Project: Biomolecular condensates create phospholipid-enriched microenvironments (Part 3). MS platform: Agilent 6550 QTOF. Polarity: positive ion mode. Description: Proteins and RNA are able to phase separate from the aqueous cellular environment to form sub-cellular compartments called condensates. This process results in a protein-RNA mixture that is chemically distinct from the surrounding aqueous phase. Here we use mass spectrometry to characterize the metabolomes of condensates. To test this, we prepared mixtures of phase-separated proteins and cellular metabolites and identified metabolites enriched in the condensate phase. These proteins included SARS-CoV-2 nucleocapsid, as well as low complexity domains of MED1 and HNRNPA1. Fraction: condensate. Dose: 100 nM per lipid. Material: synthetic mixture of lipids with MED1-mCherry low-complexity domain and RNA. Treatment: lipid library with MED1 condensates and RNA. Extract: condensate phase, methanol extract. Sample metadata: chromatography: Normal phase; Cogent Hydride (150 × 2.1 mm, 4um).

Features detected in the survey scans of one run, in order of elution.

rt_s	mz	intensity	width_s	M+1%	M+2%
1599	207.169	1.7e4	13	-	-
1599	273.215	1.4e4	13	-	-
1599	292.193	1.4e4	13	-	-
1599	258.171	1.3e4	13	-	-
1599	201.107	1.3e4	13	-	-
1599	281.169	1.3e4	13	-	-
1599	211.164	1.2e4	13	-	-
1599	245.184	1.2e4	13	-	-
1599	167.101	1.2e4	13	-	-
1599	247.088	1.1e4	13	-	-
1599	111.075	1.1e4	13	-	-
1599	281.205	1.0e4	13	-	-
1599	197.114	9.9e3	11	-	-
1599	199.091	9.3e3	13	-	-
1599	278.258	8.9e3	13	-	-
1599	121.058	8.7e3	12	-	-
1600	163.040	3.3e4	56	-	-
1600	191.107	2.5e4	56	-	-
1600	261.222	1.4e4	56	-	-
1600	167.107	1.3e4	56	-	-
1600	111.081	1.1e4	43	-	-
1600	386.255	1.0e4	51	-	-
1600	274.203	9.3e3	8	-	-
1600	327.079	9.3e3	30	-	-
1601	327.208	3.3e4	56	-	-
1601	163.076	2.4e4	56	-	-
1601	187.097	2.3e4	56	-	-
1601	213.113	1.7e4	56	-	-
1602	295.098	3.8e4	13	-	-
1602	215.123	3.8e4	13	-	-
1602	269.169	3.8e4	13	-	-
1602	107.044	3.3e4	13	-	-
1602	204.109	3.2e4	13	-	-
1602	313.188	2.8e4	13	-	-
1602	138.086	2.6e4	13	-	-
1602	291.261	2.3e4	13	-	-
1602	191.101	2.3e4	13	-	-
1602	195.132	1.9e4	13	-	-
1602	175.106	1.7e4	13	-	-
1602	132.061	1.7e4	13	-	-
1602	179.101	1.3e4	13	-	-
1602	242.170	1.3e4	13	-	-
1602	195.169	1.3e4	13	-	-
1602	358.218	1.3e4	13	-	-
1602	254.142	1.2e4	13	-	-
1602	217.116	1.1e4	13	-	-
1602	181.154	1.1e4	13	-	-
1602	343.220	8.9e3	9	-	-
1604	132.067	1.9e4	56	-	-
1604	179.071	1.8e4	56	-	-
1604	282.245	1.4e4	56	-	-
1604	245.190	1.3e4	56	-	-
1604	179.144	1.1e4	30	-	-
1604	137.097	1.0e4	22	-	-
1605	239.128	2.4e4	21	-	-
1605	229.180	1.1e4	29	-	-
1605	239.234	8.8e3	14	-	-
1605	278.264	8.4e3	8	-	-
1605	239.199	1.5e4	56	-	-
1605	163.112	1.3e4	56	-	-
1605	181.160	1.2e4	56	-	-
1605	197.119	1.1e4	29	-	-
1605	267.232	1.1e4	56	-	-
1605	167.071	8.8e3	16	-	-
1606	95.086	2.0e4	56	-	-
1606	231.174	8.7e3	21	-	-
1607	261.110	3.4e4	56	-	-
1607	219.174	3.3e4	56	-	-
1607	420.331	2.0e4	79	-	-
1607	310.126	1.8e4	56	-	-
1607	289.250	1.7e4	56	-	-
1607	201.113	1.5e4	56	-	-
1607	191.144	1.0e4	10	-	-
1607	269.209	9.9e3	10	-	-
1607	281.211	9.7e3	21	-	-
1607	205.122	9.2e3	7	-	-
1607	121.051	9.1e3	10	-	-
1608	203.141	2.5e4	47	-	-
1608	282.280	2.4e4	56	-	-
1608	249.146	1.3e4	56	-	-
1610	303.201	2.0e4	56	-	-
1610	219.104	2.0e4	8	-	-
1610	214.091	1.8e4	56	-	-
1610	264.244	1.1e4	56	-	-
1610	215.129	4.0e4	56	-	-
1610	249.222	3.8e4	56	-	-
1610	296.218	3.6e4	56	-	-
1610	162.100	3.6e4	56	-	-
1610	328.213	3.3e4	56	-	-
1610	285.171	3.1e4	56	-	-
1610	205.160	2.3e4	56	-	-
1610	255.233	2.2e4	56	-	-
1610	187.073	2.0e4	56	-	-
1610	123.045	1.8e4	56	-	-
1610	253.178	1.5e4	56	-	-
1610	211.170	1.2e4	56	-	-
1610	261.186	1.0e4	29	-	-
1610	137.097	1.0e4	25	-	-
1611	220.143	2.8e4	56	-	-
1611	153.092	1.9e4	56	-	-
1611	315.153	1.9e4	16	-	-
1611	233.191	1.4e4	56	-	-
1611	256.192	1.4e4	56	-	-
1611	233.155	1.0e4	30	-	-
1612	107.050	3.3e4	56	-	-
1612	267.195	2.1e4	56	-	-
1612	266.184	1.3e4	56	-	-
1612	303.270	9.0e3	14	-	-
1613	179.107	1.4e4	56	-	-
1613	177.128	1.3e4	56	-	-
1613	313.146	1.1e4	59	-	-
1616	211.099	1.7e4	56	-	-
1616	155.107	1.7e4	56	-	-
1617	171.103	1.8e4	56	-	-
1617	121.064	1.1e4	48	-	-
1617	190.108	9.7e3	23	-	-
1618	171.139	2.0e4	56	-	-
1618	291.230	1.4e4	36	-	-
1618	247.169	1.0e4	37	-	-
1619	269.175	3.9e4	56	-	-
1619	175.112	1.9e4	56	-	-
1619	275.257	1.2e4	34	-	-
1620	179.144	1.1e4	22	-	-
1622	323.135	3.3e4	56	-	-
1622	280.164	1.5e4	56	-	-
1622	274.203	9.2e3	7	-	-
1623	195.139	1.8e4	56	-	-
1624	227.129	1.5e4	42	-	-
1624	242.176	1.4e4	56	-	-
1624	177.057	1.2e4	56	-	-
1624	268.229	1.2e4	56	-	-
1625	177.089	3.9e4	56	-	-
1625	141.092	3.9e4	56	-	-
1625	261.242	1.7e4	56	-	-
1625	275.238	1.4e4	69	-	-
1625	327.079	9.5e3	17	-	-
1625	211.205	9.2e3	4	-	-
1626	174.077	4.0e4	56	-	-
1626	199.170	1.9e4	56	-	-
1626	207.175	1.8e4	56	-	-
1626	181.123	1.5e4	56	-	-
1626	247.206	1.5e4	48	-	-
1626	275.166	1.2e4	56	-	-
1626	215.164	1.1e4	46	-	-
1629	247.227	1.5e4	48	-	-
1629	254.148	1.3e4	56	-	-
1629	233.116	1.1e4	56	-	-
1629	143.107	1.1e4	51	-	-
1629	121.051	9.8e3	13	-	-
1630	189.089	2.5e4	56	-	-
1630	219.104	1.9e4	23	-	-
1630	251.129	1.3e4	56	-	-
1630	250.113	1.2e4	56	-	-
1630	232.156	1.1e4	56	-	-
1630	269.209	1.0e4	10	-	-
1630	233.155	1.0e4	17	-	-
1631	198.158	1.2e4	56	-	-
1631	211.133	1.2e4	56	-	-
1631	279.230	1.1e4	56	-	-
1631	133.051	1.1e4	56	-	-
1631	211.205	1.0e4	9	-	-
1631	281.249	9.8e3	23	-	-
1634	137.061	2.9e4	56	-	-
1634	159.103	9.2e3	15	-	-
1637	239.128	2.5e4	27	-	-
1637	281.176	1.4e4	56	-	-
1637	123.081	1.4e4	56	-	-
1637	247.094	1.3e4	56	-	-
1637	143.082	1.2e4	9	-	-
1637	261.186	1.0e4	10	-	-
1638	306.131	2.3e4	56	-	-
1638	217.122	1.2e4	56	-	-
1638	229.180	9.2e3	9	-	-
1644	253.246	1.0e4	15	-	-
1644	233.155	9.8e3	15	-	-
1644	190.108	9.5e3	15	-	-
1645	270.144	9.8e3	8	-	-
1646	99.045	1.2e4	14	-	-
1646	365.168	1.1e4	15	-	-
1646	384.260	1.1e4	33	-	-
1646	386.256	1.1e4	12	-	-
1646	261.186	1.0e4	9	-	-
1647	229.089	1.1e4	44	-	-
1647	121.064	1.1e4	18	-	-
1647	281.211	1.0e4	12	-	-
1648	232.156	1.1e4	33	-	-
1648	275.257	1.1e4	18	-	-
1648	247.169	9.3e3	6	-	-
1649	283.266	1.3e4	19	-	-
1649	111.081	1.1e4	17	-	-
1649	197.120	1.0e4	8	-	-
1649	269.209	1.0e4	11	-	-
1649	349.143	9.5e3	14	-	-
1649	303.270	8.5e3	7	-	-
1649	210.157	8.5e3	13	-	-
1650	227.129	1.5e4	77	-	-
1650	228.233	1.1e4	25	-	-
1650	215.164	1.0e4	12	-	-
1650	339.225	9.7e3	15	-	-
1651	137.097	9.6e3	9	-	-
1651	223.098	9.5e3	14	-	-
1655	199.097	1.0e4	14	-	-
1656	229.180	1.1e4	9	-	-
1657	223.126	1.5e4	17	-	-
1657	121.051	9.7e3	16	-	-
1657	167.072	9.2e3	17	-	-
1658	281.249	1.0e4	19	-	-
1660	149.054	4.1e4	8	-	-
1660	370.252	3.2e4	8	-	-
1660	328.206	2.5e4	8	-	-
1660	323.179	2.3e4	8	-	-
1660	191.100	2.2e4	8	-	-
1660	331.095	2.1e4	8	-	-
1660	132.060	2.0e4	8	-	-
1660	187.090	2.0e4	8	-	-
1660	199.163	1.8e4	8	-	-
1660	211.092	1.7e4	8	-	-
1660	240.161	1.3e4	8	-	-
1660	251.122	1.2e4	8	-	-
1660	102.086	1.2e4	8	-	-
1660	275.250	1.1e4	8	-	-
1660	133.044	9.6e3	8	-	-
1663	174.070	4.0e4	8	-	-
1663	279.186	3.9e4	8	-	-
1663	141.085	3.7e4	8	-	-
1663	249.179	3.6e4	8	-	-
1663	249.215	3.5e4	8	-	-
1663	369.233	3.4e4	8	-	-
1663	296.211	3.3e4	8	-	-
1663	261.102	3.2e4	8	-	-
1663	335.227	2.7e4	8	-	-
1663	283.196	2.7e4	8	-	-
1663	138.086	2.4e4	8	-	-
1663	227.195	2.3e4	8	-	-
1663	322.232	2.3e4	8	-	-
1663	205.080	2.2e4	8	-	-
1663	205.153	2.1e4	8	-	-
1663	187.066	2.0e4	8	-	-
1663	269.241	1.7e4	8	-	-
1663	123.038	1.6e4	8	-	-
1663	179.065	1.6e4	8	-	-
1663	270.200	1.5e4	8	-	-
1663	253.171	1.4e4	8	-	-
1663	201.106	1.4e4	8	-	-
1663	123.075	1.3e4	8	-	-
1663	247.087	1.2e4	8	-	-
1663	143.075	1.2e4	8	-	-
1663	167.100	1.2e4	8	-	-
1663	177.121	1.1e4	8	-	-
1663	229.083	1.1e4	14	-	-
1663	99.039	1.1e4	8	-	-
1663	121.045	9.8e3	8	-	-
1663	268.222	9.8e3	8	-	-
1663	143.100	8.6e3	8	-	-
1664	267.118	4.1e4	8	-	-
1664	269.168	4.0e4	8	-	-
1664	383.249	3.9e4	8	-	-
1664	215.122	3.7e4	8	-	-
1664	195.096	3.2e4	8	-	-
1664	204.108	2.9e4	8	-	-
1664	285.164	2.8e4	8	-	-
1664	137.054	2.7e4	8	-	-
1664	313.188	2.7e4	8	-	-
1664	338.227	2.5e4	8	-	-
1664	306.124	2.4e4	8	-	-
1664	255.152	2.3e4	8	-	-
1664	255.226	2.1e4	8	-	-
1664	197.075	2.1e4	8	-	-
1664	241.210	2.1e4	8	-	-
1664	163.069	2.0e4	8	-	-
1664	299.156	2.0e4	8	-	-
1664	341.192	1.9e4	8	-	-
1664	333.161	1.9e4	8	-	-
1664	195.132	1.8e4	8	-	-
1664	213.106	1.6e4	8	-	-
1664	281.169	1.4e4	8	-	-
1664	280.158	1.4e4	8	-	-
1664	233.184	1.4e4	8	-	-
1664	198.151	1.3e4	8	-	-
1664	247.199	1.3e4	8	-	-
1664	282.238	1.3e4	8	-	-
1664	265.208	1.3e4	8	-	-
1664	258.171	1.3e4	8	-	-
1664	253.209	1.3e4	8	-	-
1664	185.148	1.2e4	8	-	-
1664	273.215	1.2e4	8	-	-
1664	275.231	1.2e4	8	-	-
1664	211.126	1.1e4	8	-	-
1664	249.140	1.1e4	8	-	-
1664	163.105	1.1e4	8	-	-
1664	275.158	1.1e4	8	-	-
1665	233.155	9.8e3	9	-	-
1668	133.051	1.1e4	31	-	-
1670	449.289	1.1e4	88	-	-
1670	223.097	9.3e3	7	-	-
1671	291.231	1.3e4	7	-	-
1671	211.170	1.2e4	76	-	-
1671	177.057	1.1e4	15	-	-
1671	281.249	1.0e4	38	-	-
1671	190.107	1.0e4	36	-	-
1671	241.146	9.6e3	11	-	-
1672	339.225	9.9e3	25	-	-
1675	267.232	1.0e4	35	-	-
1676	259.198	1.7e4	72	-	-
1678	275.237	1.3e4	45	-	-
1678	121.064	1.1e4	21	-	-
1678	199.097	1.1e4	16	-	-
1683	197.119	1.1e4	27	-	-
1684	227.160	2.8e4	77	-	-
1685	291.231	1.3e4	26	-	-
1685	143.107	1.2e4	41	-	-
1686	264.244	1.1e4	59	-	-
1686	233.155	1.0e4	21	-	-
1686	281.211	8.9e3	4	-	-
1687	275.257	1.1e4	45	-	-
1689	177.057	1.1e4	29	-	-
1691	228.233	1.1e4	31	-	-
1692	219.104	2.0e4	55	-	-
1692	250.114	1.1e4	83	-	-
1692	215.164	9.1e3	6	-	-
1695	217.122	1.2e4	89	-	-
1696	229.180	1.1e4	42	-	-
1696	247.169	9.0e3	6	-	-
1698	281.211	1.0e4	27	-	-
1700	239.128	2.4e4	44	-	-
1700	270.144	9.9e3	17	-	-
1700	386.255	9.4e3	12	-	-
1701	268.229	1.1e4	61	-	-
1702	449.290	1.0e4	11	-	-
1706	122.097	1.0e4	21	-	-
1706	210.157	9.4e3	7	-	-
1708	133.051	1.1e4	24	-	-
1709	191.144	9.4e3	11	-	-
1712	283.265	1.2e4	20	-	-
1713	228.233	1.0e4	11	-	-
1713	190.108	1.0e4	8	-	-
1714	268.229	1.1e4	19	-	-
1714	215.164	1.0e4	23	-	-
1716	233.155	9.1e3	9	-	-
1717	121.064	9.9e3	17	-	-
1718	275.237	1.1e4	11	-	-
1723	275.256	1.0e4	10	-	-
1726	159.103	1.0e4	7	-	-
1730	227.129	1.2e4	7	-	-
